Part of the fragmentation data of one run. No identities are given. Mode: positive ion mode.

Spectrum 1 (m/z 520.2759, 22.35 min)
strong (>30%): 104.0540 184.0531
medium (5-30%): 264.3221 419.2160 502.4070 503.3191
weak (<5%): 73.9640 86.0491 337.2150 421.1220

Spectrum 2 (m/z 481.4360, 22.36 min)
strong (>30%): 89.0411 104.1341 142.1150 143.0820 184.0140
medium (5-30%): 87.9900 133.0930 283.1980 341.1031 464.3720

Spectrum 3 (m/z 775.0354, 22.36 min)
strong (>30%): 183.9931 510.0041
medium (5-30%): 283.9641 425.8540 440.7820 467.9370 541.8460 577.8950 605.0580 714.9920

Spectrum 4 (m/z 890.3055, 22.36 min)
strong (>30%): 184.0940 589.9840 633.6700 732.1340 872.3840
medium (5-30%): 104.0811 268.2650 467.0571 609.9901 634.0310

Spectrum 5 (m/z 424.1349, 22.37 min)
strong (>30%): 98.9740
medium (5-30%): 82.9970 89.0870 132.9101 352.2220 353.8371 368.2211
weak (<5%): 58.9901 68.9930 353.3290

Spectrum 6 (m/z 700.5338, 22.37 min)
strong (>30%): 264.3040 516.5380 517.4771 641.5880
medium (5-30%): 86.0590 146.9790 184.1000 515.5540 520.5471 640.4380

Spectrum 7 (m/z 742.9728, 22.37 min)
strong (>30%): 184.0771 537.8370 619.9430
medium (5-30%): 411.8100 425.9120 454.0410 468.7910 495.9160 510.7361 511.1590

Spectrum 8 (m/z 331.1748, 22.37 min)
strong (>30%): 98.9970
medium (5-30%): 54.9641 56.9911 80.9890 95.1071 149.0341 165.0200 177.0410 229.0081 271.1180

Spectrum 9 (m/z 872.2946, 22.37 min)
strong (>30%): 590.0300
medium (5-30%): 83.0080 97.0651 184.1151 268.1980
weak (<5%): 111.1020 154.1150 294.0380 633.8491 634.2150

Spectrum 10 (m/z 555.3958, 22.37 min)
strong (>30%): 499.4050
medium (5-30%): 443.2610
weak (<5%): 123.1090 355.9350 387.0421 387.3670 500.5110 519.1760 537.1780 537.5260

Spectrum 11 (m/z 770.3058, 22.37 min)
strong (>30%): 184.1050 314.3350 587.5171 711.5081
medium (5-30%): 71.0671 80.9531 86.0480 147.0080 185.0820 440.9820

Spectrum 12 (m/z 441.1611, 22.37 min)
strong (>30%): 99.0470 100.0581 102.1200 123.1561 202.1930 284.9950 335.2210 340.2790 340.6840 382.3141

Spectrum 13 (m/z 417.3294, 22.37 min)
strong (>30%): 119.0190 165.0491 305.1650 361.1830
medium (5-30%): 56.9411 68.9481 120.0400 151.1021 153.1820 361.6790

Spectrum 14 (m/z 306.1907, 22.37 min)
strong (>30%): 99.0691
medium (5-30%): 54.8960 73.0051 84.9510 95.0970 113.0421 123.0250 161.9441 165.0660 288.2950

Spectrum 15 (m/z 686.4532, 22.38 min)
strong (>30%): 184.0820 195.1440 285.0600 355.1180 356.0070 357.0330 358.9970 360.9330 431.0590 571.5130

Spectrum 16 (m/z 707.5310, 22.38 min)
strong (>30%): 184.0741 185.1060 186.0820
medium (5-30%): 86.1021
weak (<5%): 125.0200 187.1100 493.2300 539.3030 595.2590 651.4301

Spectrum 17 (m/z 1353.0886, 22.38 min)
strong (>30%): 184.0880
medium (5-30%): 124.8390 185.1341 186.0700 514.4971
weak (<5%): 183.7810 676.6860 677.7950 828.3350 857.6030

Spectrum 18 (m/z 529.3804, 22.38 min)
strong (>30%): 104.1251 184.0421 417.2600
medium (5-30%): 86.1040 473.3070 511.4771
weak (<5%): 258.0200 346.3481 361.2111 452.4020

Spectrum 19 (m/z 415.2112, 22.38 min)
strong (>30%): 119.1460 120.0471
medium (5-30%): 151.0260 152.0180 177.1580 191.1120
weak (<5%): 178.0341 201.9850 205.0851 345.8091

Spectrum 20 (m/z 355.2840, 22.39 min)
strong (>30%): 57.0031 127.1460 355.2890
medium (5-30%): 71.0591 73.0311 81.0980 91.0380 95.0760 155.0750 284.9920

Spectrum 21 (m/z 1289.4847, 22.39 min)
strong (>30%): 532.7061 574.9970 589.6370 616.7520 617.0830 647.9350 648.8710 675.9321
medium (5-30%): 589.0420 616.2220

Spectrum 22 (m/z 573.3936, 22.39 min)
strong (>30%): 433.2961
medium (5-30%): 73.9460 202.0010 285.1161 377.1630 489.2800 506.8951 517.3080 555.4340
weak (<5%): 405.2630

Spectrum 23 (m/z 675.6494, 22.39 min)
strong (>30%): 183.9990
medium (5-30%): 87.9940 126.0480 236.2520 474.5400 657.5970
weak (<5%): 264.2751 492.5301 598.5110

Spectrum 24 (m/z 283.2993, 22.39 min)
strong (>30%): 88.1050 142.0520
medium (5-30%): 54.9260
weak (<5%): 56.9891 68.9901 71.0291 83.0981 97.1120

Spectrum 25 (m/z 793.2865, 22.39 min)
strong (>30%): 184.0480 611.4811 670.4210 735.5190
medium (5-30%): 86.0580 146.9350 185.0980 441.2040 521.3470 612.0060

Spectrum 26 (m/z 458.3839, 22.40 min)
strong (>30%): 127.0820 181.0160 199.0570 203.0740 308.1660
medium (5-30%): 71.0880 85.0541 153.1170 315.2730 402.1080

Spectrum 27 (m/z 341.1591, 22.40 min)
strong (>30%): 73.0591 91.0520 99.0561
medium (5-30%): 56.9720 69.0660 81.0940 88.0041 97.0230 102.0881 324.9600

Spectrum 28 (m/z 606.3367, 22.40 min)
strong (>30%): 314.3670 315.3661
weak (<5%): 61.9851 184.0560 225.0221 238.9950 316.0880 495.1980 551.2501

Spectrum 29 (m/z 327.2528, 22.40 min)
strong (>30%): 57.0560 127.1571
medium (5-30%): 66.9980 99.0031 109.1171 152.9940 233.0160
weak (<5%): 95.0120 174.9680 250.9451

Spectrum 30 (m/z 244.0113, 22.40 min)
strong (>30%): 54.9081 72.9420 159.9720
medium (5-30%): 84.9640 112.0381 132.0531 157.9010 170.1911 187.8660 216.0000

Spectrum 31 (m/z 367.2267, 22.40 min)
strong (>30%): 56.9780 197.0161 293.1560 349.2860
medium (5-30%): 59.0550 69.0260 83.1131 237.0840 255.0990 311.1941

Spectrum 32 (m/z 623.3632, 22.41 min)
strong (>30%): 314.3420 606.3491
medium (5-30%): 511.2520
weak (<5%): 95.0460 184.0760 567.2661 567.5830 606.8710

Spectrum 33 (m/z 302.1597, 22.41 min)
strong (>30%): 99.0900
medium (5-30%): 102.1020 123.1180 202.0960 213.1310
weak (<5%): 57.0560 69.0930 140.9910 163.0890 260.1370

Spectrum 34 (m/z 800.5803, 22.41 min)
strong (>30%): 184.0600 619.4990
medium (5-30%): 86.0301 146.9081 597.5651 619.9520 743.5090
weak (<5%): 81.0200 185.0490 722.5850

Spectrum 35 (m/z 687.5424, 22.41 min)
strong (>30%): 184.0891
medium (5-30%): 185.0111
weak (<5%): 83.0410 86.0930 125.0130 236.2410 469.3900 470.5010 490.5180 508.4840

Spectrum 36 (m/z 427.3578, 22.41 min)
strong (>30%): 203.1451
medium (5-30%): 121.1330 139.1331 185.1431
weak (<5%): 69.0270 81.0581 97.0981 149.0790 157.0901 167.0910

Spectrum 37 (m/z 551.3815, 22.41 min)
strong (>30%): 104.0400 221.0990 222.0461 225.0741 239.0780 240.0291 299.0780 370.0981 492.3090 551.3840

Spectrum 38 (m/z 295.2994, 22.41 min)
strong (>30%): 225.0000
medium (5-30%): 57.0461 72.9900 91.0291 95.1121 221.1230 227.0081
weak (<5%): 69.0891 80.9830 109.1291

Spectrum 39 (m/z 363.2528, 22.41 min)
strong (>30%): 57.0241 149.0170 251.0560 363.2490
medium (5-30%): 123.0650 202.0320 307.0870
weak (<5%): 89.0290 95.1211 191.1921

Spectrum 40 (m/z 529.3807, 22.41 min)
strong (>30%): 104.1220 183.9870 418.2840
medium (5-30%): 105.0450 184.9420 369.3781 417.3820 474.3810 512.4380
weak (<5%): 86.1040

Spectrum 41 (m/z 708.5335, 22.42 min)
strong (>30%): 184.1100
medium (5-30%): 86.1150 185.0531 186.0151 187.0941 262.2040 340.3900 528.4501 652.4850
weak (<5%): 123.0570

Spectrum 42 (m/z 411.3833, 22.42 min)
strong (>30%): 57.0241 69.0421 71.0360 80.9211 83.0910 97.1200 175.0480 201.0310 327.1360 355.2610

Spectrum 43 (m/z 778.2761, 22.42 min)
strong (>30%): 184.0820
medium (5-30%): 71.0281 85.0960 86.0741 146.9850 441.0090 519.9120 594.4531 595.4970 719.4410

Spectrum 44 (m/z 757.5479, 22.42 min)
strong (>30%): 184.0880 185.0701
medium (5-30%): 86.0581 186.1131
weak (<5%): 87.0321 125.0241 187.0390 284.1020 572.5981 574.4050

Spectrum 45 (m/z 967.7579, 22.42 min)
strong (>30%): 521.3980
medium (5-30%): 349.3690 355.3350 377.2140 469.3011 522.2181
weak (<5%): 465.4120 593.0630 802.3380 882.7110

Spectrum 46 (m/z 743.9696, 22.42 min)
strong (>30%): 184.0780 412.6570 454.7141 496.9580 511.8040 538.9360 620.9100
medium (5-30%): 427.7690 469.8871 490.0860

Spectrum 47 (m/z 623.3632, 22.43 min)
strong (>30%): 221.0990 225.0970 238.9600 295.1100 299.0731 314.3311 315.3640 607.3621
medium (5-30%): 166.9691 369.1130

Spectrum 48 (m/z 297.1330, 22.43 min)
strong (>30%): 54.9030 56.8900 69.0220 81.0730 225.1180 227.0401 283.0750
medium (5-30%): 73.0140 83.0780 91.0600

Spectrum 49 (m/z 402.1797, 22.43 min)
strong (>30%): 98.9970 100.0680 225.0300 226.0280 296.1581
medium (5-30%): 171.1251 222.0401 239.0750 240.0720 347.2440

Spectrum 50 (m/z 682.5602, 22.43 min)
strong (>30%): 264.2790 265.1990
medium (5-30%): 252.2961 253.2700 282.2630 283.2881 503.4370 505.5980 521.5320
weak (<5%): 503.8000

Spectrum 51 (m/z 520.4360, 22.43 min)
strong (>30%): 104.1320 184.0901 264.2740
medium (5-30%): 74.0320 102.1160 282.3340 429.4370 502.4280
weak (<5%): 86.0870 165.0600

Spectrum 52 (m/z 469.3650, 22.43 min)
strong (>30%): 207.0891 247.0180
medium (5-30%): 165.0090 177.0690 415.2380
weak (<5%): 105.1361 147.1731 178.9341 205.1060 453.2160

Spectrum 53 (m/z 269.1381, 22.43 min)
strong (>30%): 54.9510 56.9670 99.0860 99.9810
medium (5-30%): 71.0631 82.9740 88.0830 158.0740 228.1680 252.0991

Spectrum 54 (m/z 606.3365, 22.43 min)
strong (>30%): 315.3040 316.3270
medium (5-30%): 184.0510 314.2740
weak (<5%): 166.9301 220.9740 225.0401 239.0860 315.7860 521.3970

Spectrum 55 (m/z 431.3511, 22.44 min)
strong (>30%): 165.0390 166.0450 167.0511
medium (5-30%): 56.9761 71.0671 151.0941 164.1000 177.0921 193.1051 207.1131

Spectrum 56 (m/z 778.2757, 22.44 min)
strong (>30%): 184.1100
medium (5-30%): 71.0610 86.1161 104.0630 185.0560 440.8970 441.9910 595.5541 596.5110 720.5180

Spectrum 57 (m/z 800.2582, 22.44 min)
strong (>30%): 124.0670 184.0090 556.0161 557.1170
medium (5-30%): 80.9810 185.0670 249.1510 556.7610 585.9730 617.5170

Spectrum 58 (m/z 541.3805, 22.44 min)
strong (>30%): 429.3550 485.2910
medium (5-30%): 340.3170 341.3781 373.1980
weak (<5%): 123.1290 484.7631 523.4050

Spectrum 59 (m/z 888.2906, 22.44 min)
strong (>30%): 95.0670 183.2030 267.3260 310.2971
medium (5-30%): 81.0160 83.0131 97.0741 109.0300 123.0941 310.7751

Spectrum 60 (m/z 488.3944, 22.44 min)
strong (>30%): 119.1260 159.0450 327.3080 411.4070 488.3880
medium (5-30%): 56.9680 74.0390 83.0480 134.9700 250.2460

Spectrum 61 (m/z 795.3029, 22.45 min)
strong (>30%): 184.1610 671.5040 736.5140
medium (5-30%): 71.0180 85.1060 85.9770 104.0691 185.0961 441.2540 612.5391

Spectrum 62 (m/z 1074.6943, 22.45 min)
strong (>30%): 469.4170
medium (5-30%): 262.2180 488.9701 643.0720 643.4820 647.4171 717.3040 761.3380 770.9970 774.6130

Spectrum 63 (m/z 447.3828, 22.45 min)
strong (>30%): 149.0511
medium (5-30%): 56.9020 71.0770 72.9991 91.0280 111.0350 165.0280 167.0061 360.9720 429.3221

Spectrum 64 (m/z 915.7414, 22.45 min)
strong (>30%): 469.4510 470.3340 471.3280
medium (5-30%): 470.7450 516.7730 594.4830 654.2780
weak (<5%): 279.8710 314.0780 470.0070

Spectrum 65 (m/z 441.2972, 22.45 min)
strong (>30%): 56.9931 58.9940 99.0281 102.0910 158.9260 203.0870 285.2161 335.2361 386.0980 424.3220

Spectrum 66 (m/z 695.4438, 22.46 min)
strong (>30%): 471.2000 499.2480 525.1841 583.2820 639.4180
medium (5-30%): 363.1440 441.2440 443.0410 469.2130 485.1730

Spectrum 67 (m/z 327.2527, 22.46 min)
strong (>30%): 56.9791 221.1241 225.0030 239.0800
medium (5-30%): 57.9520 72.9330 82.9791 91.0530 98.9000 126.9810

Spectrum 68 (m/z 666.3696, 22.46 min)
strong (>30%): 184.0011 314.2410 606.3290
medium (5-30%): 498.1730 542.2600 542.6950 554.4651
weak (<5%): 95.0250 127.0750 402.3160

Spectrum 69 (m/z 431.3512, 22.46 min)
strong (>30%): 119.0891 135.0551 167.0101
medium (5-30%): 57.0311 71.0930 165.0680 166.0790 168.0320 193.0840 207.1630

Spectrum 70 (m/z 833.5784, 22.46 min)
strong (>30%): 184.0921 185.0630
medium (5-30%): 86.0800 186.0961 833.5750
weak (<5%): 125.0080 187.1250 298.9861 650.5881 774.3701

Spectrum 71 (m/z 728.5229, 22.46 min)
strong (>30%): 184.0260
medium (5-30%): 185.0741
weak (<5%): 119.0661 125.0210 147.0110

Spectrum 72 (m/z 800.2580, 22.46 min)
strong (>30%): 184.0600
medium (5-30%): 81.0471 124.0581 185.1520 556.1060 556.9020 557.7791 558.1840 585.9911 618.5630

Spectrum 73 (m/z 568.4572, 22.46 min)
strong (>30%): 368.3361
medium (5-30%): 104.1411 123.1011 183.9771 311.2750 512.3630
weak (<5%): 81.0481 102.1250 328.3010 456.2810

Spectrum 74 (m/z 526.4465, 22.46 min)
strong (>30%): 229.1691 337.3500 491.3990
medium (5-30%): 81.0770 86.0680 89.0700 95.0550 100.1370 104.0530 184.0370

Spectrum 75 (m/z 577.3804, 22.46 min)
strong (>30%): 466.2940 467.3070 523.3480
medium (5-30%): 411.0570 465.2490 522.3140
weak (<5%): 119.0810 410.1781 411.4230 561.4860

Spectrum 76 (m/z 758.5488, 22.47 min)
strong (>30%): 184.0820
medium (5-30%): 185.0580 186.0740 299.0870 603.5710
weak (<5%): 86.0950 186.9960 236.2630 237.1781 339.3330

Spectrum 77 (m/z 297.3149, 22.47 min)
strong (>30%): 54.9740 56.9470 68.9881 225.0880 227.1011
medium (5-30%): 71.0590 81.0050 90.9760 111.1030 132.9960

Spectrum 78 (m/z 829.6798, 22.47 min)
strong (>30%): 184.0871 646.4681
medium (5-30%): 86.0810 146.9001 624.5650 770.4791
weak (<5%): 125.1240 185.1050 623.6880 645.4830

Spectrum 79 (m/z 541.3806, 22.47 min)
strong (>30%): 429.3080 430.2680 486.3560
medium (5-30%): 374.1681 483.1611 485.3990
weak (<5%): 104.0450 373.1370 483.5061 485.9641

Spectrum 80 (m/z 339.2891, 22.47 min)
strong (>30%): 54.9941 56.9631 68.9820 71.0930 81.0660 83.0630 95.1220 111.1460 283.1330 322.3080

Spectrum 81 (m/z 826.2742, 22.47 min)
strong (>30%): 643.4901
medium (5-30%): 86.0760 146.9801 184.0040 305.3120 621.5330 767.4840
weak (<5%): 549.5230 644.3710 768.0190

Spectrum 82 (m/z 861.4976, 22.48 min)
strong (>30%): 262.2730 263.2411 519.5350
medium (5-30%): 250.2670 280.2810 501.4930 518.5151 593.5500 717.5031 776.5291

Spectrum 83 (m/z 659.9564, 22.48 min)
strong (>30%): 451.7501 466.8221 493.8670 508.7610 535.6820 536.0160 617.8881
medium (5-30%): 424.7680 470.1971 509.2220

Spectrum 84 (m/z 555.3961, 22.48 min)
strong (>30%): 314.3611 500.3810
medium (5-30%): 443.2401 444.3120 499.3890
weak (<5%): 89.0390 97.0430 132.9841 387.3451 503.4720

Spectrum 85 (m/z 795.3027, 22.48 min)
strong (>30%): 184.1010
medium (5-30%): 86.0240 146.8590 185.0560 282.0730 377.3540 613.5090 672.5350 737.4160
weak (<5%): 591.1721

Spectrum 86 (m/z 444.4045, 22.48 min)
strong (>30%): 185.1360 203.0820
medium (5-30%): 57.0191 71.0930 121.1121 139.1521
weak (<5%): 97.0881 167.0811 203.8700 315.2631

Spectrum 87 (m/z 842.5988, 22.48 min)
strong (>30%): 262.1901
medium (5-30%): 250.2711 280.2661 500.5780 502.5630 518.5471 842.5980
weak (<5%): 184.0220 256.2350 488.8070

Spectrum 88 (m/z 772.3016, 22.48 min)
strong (>30%): 184.0560
medium (5-30%): 69.0050 83.0800 225.0600 238.9930 268.2730 316.3740 490.0490 533.8740
weak (<5%): 220.9951

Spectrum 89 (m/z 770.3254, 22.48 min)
strong (>30%): 314.3560
medium (5-30%): 184.0430 419.0880
weak (<5%): 85.0230 185.0560 398.9480 438.9741 587.4561 646.5350 711.4600

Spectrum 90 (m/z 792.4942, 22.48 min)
strong (>30%): 184.1181
medium (5-30%): 86.1200 162.8631 314.3370 733.4551
weak (<5%): 70.9931 125.0190 609.4011 668.5571 733.9860

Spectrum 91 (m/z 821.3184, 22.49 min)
strong (>30%): 184.0721 247.2780 265.2710 638.5520 786.3080
medium (5-30%): 86.0600 121.1470 521.9091 522.2690 768.2250

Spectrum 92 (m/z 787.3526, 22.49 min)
strong (>30%): 184.0851 314.3680
medium (5-30%): 80.9580 95.0170 97.0890 185.0220 265.2101 266.1501 439.1430
weak (<5%): 69.0230

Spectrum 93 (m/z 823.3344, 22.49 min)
strong (>30%): 184.0370 305.9791
medium (5-30%): 71.0540 104.1271 113.9940 146.9200 185.0670 206.0630 267.1880 574.0900

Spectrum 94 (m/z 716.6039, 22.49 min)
strong (>30%): 184.0921 247.2841 265.2650 283.2690 339.3651
medium (5-30%): 97.0790 135.1040 357.3791 511.9740 607.0320

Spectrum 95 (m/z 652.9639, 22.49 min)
strong (>30%): 427.7420 470.0730 511.8570 526.8791 553.8810 581.2240 637.3960
medium (5-30%): 384.8751 385.6950 469.7010

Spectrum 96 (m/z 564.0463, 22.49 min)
strong (>30%): 59.9260 104.0721 440.9850
medium (5-30%): 86.0520 132.9011 184.1320 399.0110 479.5300 508.4791 520.1100

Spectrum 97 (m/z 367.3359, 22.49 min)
strong (>30%): 196.9970
medium (5-30%): 57.0081 81.0760 83.0900 85.0370 95.1220 97.0151 244.0380 311.2090 339.2780

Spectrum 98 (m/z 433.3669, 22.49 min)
strong (>30%): 57.0010 70.9940 81.0310 119.0210 123.1270 166.9860 168.0830 202.1700 285.1970 339.2910

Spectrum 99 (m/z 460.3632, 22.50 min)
strong (>30%): 151.0190 159.0680 195.0641 384.3070 405.3170
medium (5-30%): 148.9800 167.0540 225.1060 226.9991 241.1140

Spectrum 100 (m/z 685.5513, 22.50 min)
strong (>30%): 184.0311 570.5941
medium (5-30%): 185.0871 359.9390 430.1230
weak (<5%): 149.0250 186.0300 356.0721 358.9790 571.1900

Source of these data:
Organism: Homo sapiens
MS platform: Orbitrap Eclipse
Study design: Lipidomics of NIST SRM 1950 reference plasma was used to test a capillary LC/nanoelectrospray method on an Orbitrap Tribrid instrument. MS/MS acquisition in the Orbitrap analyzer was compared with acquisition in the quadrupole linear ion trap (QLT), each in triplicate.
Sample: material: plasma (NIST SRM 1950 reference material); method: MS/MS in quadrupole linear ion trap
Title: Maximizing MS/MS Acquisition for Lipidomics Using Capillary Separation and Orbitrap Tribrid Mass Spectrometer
